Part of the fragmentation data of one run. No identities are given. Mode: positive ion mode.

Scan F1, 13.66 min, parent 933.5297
639.357  2
690.194  1
876.323  2
895.483  1
920.717  3
921.714  3
922.165  2
924.730  1
929.353  1
931.036  2
931.175  1
931.493  3
933.529  100

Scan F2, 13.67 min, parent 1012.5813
443.019  2
935.945  1
977.261  2
990.795  3
995.872  1
1001.634  1
1004.257  1
1006.795  1
1007.746  1
1009.731  1
1010.028  3
1010.120  1
1010.727  2
1010.781  1
1012.582  100

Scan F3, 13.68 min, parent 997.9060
166.087  2
307.187  1
859.032  1
966.940  1
968.324  1
980.203  2
991.725  3
991.838  1
993.868  3
994.893  3
995.916  3
996.251  1
997.908  100

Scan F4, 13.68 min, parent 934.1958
390.125  2
898.141  2
902.311  1
909.662  1
909.982  1
927.238  2
928.175  1
928.769  1
930.599  4
931.745  4
931.808  3
931.875  1
932.642  1
934.197  100

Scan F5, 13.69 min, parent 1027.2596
80.048  1
764.413  1
858.731  1
887.235  1
959.362  1
997.672  1
1015.146  1
1025.583  2
1027.256  100

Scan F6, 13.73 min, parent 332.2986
57.068  3
80.949  2
82.944  2
114.071  7
131.965  2
243.137  2
256.267  14
256.996  7
262.866  7
274.273  9
282.197  2
282.262  100
283.266  3
285.136  2
303.041  4
332.298  61

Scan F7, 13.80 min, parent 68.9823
68.982  100
69.003  9
69.030  26

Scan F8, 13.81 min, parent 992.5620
588.148  1
629.112  2
795.198  2
896.667  2
897.522  2
948.622  3
950.235  3
965.110  2
967.371  1
972.811  3
989.461  1
990.555  1
990.863  3
992.562  100

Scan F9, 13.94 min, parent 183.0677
55.016  37
80.998  12
81.069  24
83.018  15
83.084  10
95.014  29
95.050  2
107.017  18
109.032  27
109.064  22
111.046  20
112.991  14
118.966  34
123.044  82
123.105  12
136.927  39
136.958  4
137.059  19
138.971  15
153.051  2
155.140  33
162.986  7
165.053  10
183.069  100

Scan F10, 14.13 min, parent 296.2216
90.975  5
96.948  18
120.090  8
149.059  6
150.061  5
165.129  5
177.051  8
190.025  9
204.094  5
216.981  5
217.968  3
217.996  9
218.957  4
230.078  12
231.905  12
233.103  2
235.061  3
236.123  10
236.848  10
247.885  4
249.919  10
250.119  5
251.028  2
251.984  8
252.148  7
256.314  3
257.947  3
264.195  100
264.856  7
296.222  23

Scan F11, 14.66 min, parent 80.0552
58.042  100
58.080  4
71.048  11
73.029  78
73.069  2
74.031  3
80.051  26

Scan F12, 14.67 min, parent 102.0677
58.041  25
69.985  6
73.029  100
80.052  9

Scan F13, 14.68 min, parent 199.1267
73.064  18
73.073  5
80.053  79
80.095  3
89.058  61
102.068  56
124.079  14
155.102  70
155.149  3
156.170  4
168.121  18
177.114  100
199.124  90

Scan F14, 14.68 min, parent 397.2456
117.092  9
124.084  21
131.069  9
133.085  29
177.115  18
188.105  11
221.138  54
243.154  43
265.167  85
267.181  6
273.836  15
279.844  34
280.181  16
287.176  12
287.350  10
287.686  20
294.854  31
309.195  46
309.692  15
316.874  9
323.862  15
331.706  13
331.949  19
338.876  17
344.414  8
352.983  16
353.219  33
353.710  29
361.051  18
365.149  6
368.209  9
375.231  16
386.222  6
388.843  22
391.478  16
397.245  100

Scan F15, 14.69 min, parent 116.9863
84.960  100
116.987  21

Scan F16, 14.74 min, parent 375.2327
133.087  12
152.038  2
168.108  8
175.095  4
177.063  12
177.110  10
199.124  23
221.140  51
228.962  2
243.153  100
244.151  18
258.152  17
265.166  47
265.258  3
271.925  15
287.176  39
287.682  18
298.177  11
302.864  2
309.242  3
320.702  18
330.688  10
331.205  6
331.238  7
331.708  17
345.877  9
346.200  9
353.219  39
362.719  9
375.230  76

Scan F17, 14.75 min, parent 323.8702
115.896  4
133.084  16
168.109  89
168.143  6
191.787  63
191.842  6
199.124  5
210.110  10
212.130  12
221.137  33
222.142  23
233.296  3
235.817  71
238.167  4
255.815  7
257.155  10
265.161  41
279.844  100
291.145  18
294.964  6
295.185  87
296.057  4
310.030  7
315.241  7
315.994  8

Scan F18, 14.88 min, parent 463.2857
89.059  29
102.069  15
124.081  20
133.087  28
146.095  39
177.112  16
221.140  37
229.816  25
243.153  26
265.162  26
280.173  15
287.179  17
309.193  18
332.411  15
353.217  38
395.244  14
397.251  23
400.060  14
402.450  14
403.136  14
403.898  14
419.262  22
419.426  14
432.484  14
434.973  14
441.282  15
444.827  14
447.269  14
450.694  14
458.370  14
460.558  14
463.287  100

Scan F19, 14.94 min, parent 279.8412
133.086  53
146.094  67
190.125  52
227.124  15
235.151  100
235.819  60
265.144  72

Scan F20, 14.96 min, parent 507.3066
89.061  82
168.108  78
177.111  55
199.123  53
221.139  100
243.157  89
265.164  57
309.188  49
331.201  45
405.255  46
419.260  88
434.069  44
438.504  46
460.909  45
483.427  44
494.883  45
496.991  44
502.534  45
502.693  44
503.265  44
504.147  45
504.291  68
504.578  45
505.763  44

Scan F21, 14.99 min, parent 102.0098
69.983  36
73.029  45
80.055  14
102.010  100

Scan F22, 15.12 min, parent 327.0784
129.008  1
193.154  4
253.109  1
281.174  2
294.826  2
294.923  3
295.052  4
308.952  4
309.012  5
309.150  5
327.079  100

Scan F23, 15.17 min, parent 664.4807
89.060  2
177.117  3
340.946  2
500.138  4
529.755  3
582.360  4
588.446  3
622.920  3
632.094  3
643.627  4
644.285  2
645.728  2
647.060  4
647.976  4
661.398  3
661.821  3
662.338  4
662.517  3
662.758  4
662.800  2
662.872  2
664.487  100

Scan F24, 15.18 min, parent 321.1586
197.184  1
242.163  4
261.036  2
289.150  4
303.224  1
304.052  3
305.040  3
306.851  1
321.158  100

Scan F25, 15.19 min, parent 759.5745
89.063  8
131.068  4
184.071  5
232.132  6
373.194  3
440.224  5
499.978  5
500.307  6
653.147  3
693.129  6
702.932  6
703.195  4
714.146  4
720.276  4
736.630  6
748.401  3
750.667  6
751.273  4
753.523  6
754.508  7
755.587  7
757.122  6
759.569  100

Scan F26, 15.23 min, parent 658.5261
341.223  4
455.407  5
497.382  18
607.953  6
612.863  4
615.084  6
640.278  4
641.495  8
651.381  5
652.527  5
654.705  5
654.777  6
655.389  6
655.976  6
656.776  6
656.957  4
658.527  100

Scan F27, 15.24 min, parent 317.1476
188.835  1
252.921  2
257.107  4
259.161  11
284.924  3
284.993  2
285.086  5
285.193  2
285.929  4
299.209  6
299.990  11
300.222  4
317.150  100

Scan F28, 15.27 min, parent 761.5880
539.029  6
624.260  6
633.372  6
635.527  6
670.416  5
703.287  6
718.548  6
748.182  6
749.247  6
751.566  6
751.647  7
752.913  6
756.860  6
757.803  6
757.904  7
758.245  6
759.670  6
760.003  6
761.590  100

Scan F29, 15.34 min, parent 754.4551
87.042  21
133.088  10
210.117  34
221.137  22
232.131  15
265.169  9
605.973  15
617.621  9
622.890  10
635.582  17
690.001  14
690.355  16
690.744  18
705.729  19
724.873  20
726.923  11
730.495  24
734.824  17
743.965  11
745.190  23
745.743  24
747.755  23
748.367  20
750.107  23
751.043  47
751.846  43
754.456  100

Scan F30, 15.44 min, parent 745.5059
89.057  4
117.093  6
166.090  2
235.795  4
347.936  3
395.217  3
476.335  4
587.568  4
620.907  3
649.883  4
680.046  4
693.731  3
714.539  8
729.316  2
734.465  6
734.549  12
734.639  2
735.572  3
737.605  1
742.519  8
745.499  100

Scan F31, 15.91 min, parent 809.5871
73.029  4
184.077  4
359.025  2
392.879  1
571.118  2
626.530  1
734.569  2
748.898  2
764.297  1
776.218  1
777.433  2
780.940  4
783.410  1
786.406  1
791.819  1
805.949  1
807.687  1
807.999  1
809.586  100

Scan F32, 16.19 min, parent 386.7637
67.053  5
71.085  2
78.001  3
86.096  7
95.083  4
97.100  2
99.061  2
99.078  4
124.125  2
124.995  3
157.137  3
162.947  5
163.014  4
240.098  2
259.144  5
262.220  3
286.856  2
293.180  5
295.196  100
296.196  3
318.214  2
323.237  3

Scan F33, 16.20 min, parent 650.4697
57.065  2
80.058  1
80.947  1
89.059  3
102.068  7
133.086  2
184.075  33
221.138  9
223.064  2
258.282  3
276.156  9
291.198  1
306.979  1
334.210  4
338.170  2
344.707  1
373.023  2
376.308  2
420.264  4
478.797  2
483.365  2
484.372  4
499.722  1
519.284  7
531.053  4
531.234  3
543.292  1
572.904  4
582.769  1
590.153  2
617.845  6
626.517  2
628.671  4
638.668  5
639.605  8
650.470  100

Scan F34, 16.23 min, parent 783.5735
56.051  4
70.064  3
83.083  2
86.097  17
146.981  4
184.074  100
185.078  10
577.519  3
578.523  4
600.505  10
670.279  3
724.452  3
724.501  10
757.551  2
783.568  23

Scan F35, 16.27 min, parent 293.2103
57.068  5
91.065  15
95.085  8
145.029  2
149.019  7
175.002  2
197.088  1
217.054  28
242.996  15
243.922  5
275.205  10
293.212  100

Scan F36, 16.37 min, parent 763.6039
71.083  2
85.101  5
86.095  3
89.057  5
102.066  4
102.123  3
125.000  7
146.982  7
177.115  4
184.074  100
185.077  23
186.077  10
187.070  2
201.168  3
319.193  3
408.257  3
425.447  4
491.293  2
574.488  3
577.511  2
646.385  3
684.972  2
693.520  2
724.486  2
731.436  3
756.558  2
763.599  9

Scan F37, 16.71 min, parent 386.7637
71.084  2
83.084  3
85.045  4
86.096  19
124.999  4
132.053  2
166.060  5
222.023  3
282.993  3
293.179  10
294.183  4
295.196  100
296.199  11
351.184  2
355.069  3
378.196  4

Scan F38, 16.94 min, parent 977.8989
203.231  1
447.321  3
447.429  8
553.327  3
553.465  6
554.726  1
955.942  4
962.832  3
976.202  1
977.897  100

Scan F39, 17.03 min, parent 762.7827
184.074  100
185.078  11
186.077  6
425.447  77
426.453  3

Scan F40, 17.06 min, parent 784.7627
86.096  3
146.981  12
184.074  55
185.076  11
360.327  11
447.429  100
447.485  6
448.433  5
601.509  3
725.507  9

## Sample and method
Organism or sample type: Mus musculus
Acquired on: 6545 Q-TOF LC/MS
Sample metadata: latitude and longitude as deposited: 40.00 N, 83.02 W; material: bronchoalveolar lavage fluid; treatment: LPS ARDS plus IL4 engineered EVs; extract: chloroform-methanol-water (1:3:1); health: ARDS model
Title: Metadata upload MSV000089900 -GNPS - Untargeted metabolomics of mice BALF (treatment of ARDS with engineered EVs) (POSITIVE mode)
Keywords: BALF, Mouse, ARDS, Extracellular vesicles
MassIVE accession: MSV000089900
